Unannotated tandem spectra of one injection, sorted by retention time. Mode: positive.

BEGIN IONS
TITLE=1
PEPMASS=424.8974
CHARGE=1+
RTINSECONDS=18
90.977 100
97.955 4
220.934 61
273.987 4
288.922 38
END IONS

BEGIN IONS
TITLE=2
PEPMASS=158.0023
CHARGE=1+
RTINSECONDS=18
55.935 6
56.965 5
78.997 9
84.960 100
90.977 22
97.008 32
102.970 16
106.992 46
111.968 10
113.964 5
115.964 5
120.981 5
125.003 94
128.951 11
130.982 7
136.035 4
144.997 6
146.962 5
END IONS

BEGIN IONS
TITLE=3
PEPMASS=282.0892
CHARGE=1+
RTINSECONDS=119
68.050 4
92.049 14
108.044 31
109.048 5
122.071 5
124.087 62
125.090 12
156.011 3
157.015 5
158.007 43
159.010 4
188.028 3
204.044 7
205.047 11
206.039 100
207.042 10
213.113 7
282.089 16
END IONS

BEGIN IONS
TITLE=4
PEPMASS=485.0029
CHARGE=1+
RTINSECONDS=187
225.121 6
258.904 6
355.044 100
356.048 24
409.361 5
417.016 29
454.514 5
END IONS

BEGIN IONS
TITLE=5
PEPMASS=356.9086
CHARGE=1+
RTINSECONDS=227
80.948 5
90.977 100
220.935 51
288.922 22
END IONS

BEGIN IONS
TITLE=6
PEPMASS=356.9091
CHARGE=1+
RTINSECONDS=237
62.948 2
68.891 3
80.948 12
89.045 3
90.977 100
105.066 3
129.882 3
220.935 61
288.921 25
END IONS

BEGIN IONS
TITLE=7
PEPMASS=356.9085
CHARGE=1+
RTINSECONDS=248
80.948 5
89.121 3
90.977 100
220.935 60
288.923 21
END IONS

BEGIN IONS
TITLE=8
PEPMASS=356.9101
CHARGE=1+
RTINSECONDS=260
59.961 2
80.948 6
90.977 100
220.934 72
288.921 16
290.292 3
333.382 3
END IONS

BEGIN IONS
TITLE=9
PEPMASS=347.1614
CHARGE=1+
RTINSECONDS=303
80.948 36
90.976 54
117.009 4
128.033 4
204.123 5
243.129 5
347.162 100
END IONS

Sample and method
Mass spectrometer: Q Exactive
Run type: blank
Method: C18 UHPLC, Q Exactive, positive mode
Dataset: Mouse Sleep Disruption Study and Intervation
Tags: Sleep Disruption
Accession: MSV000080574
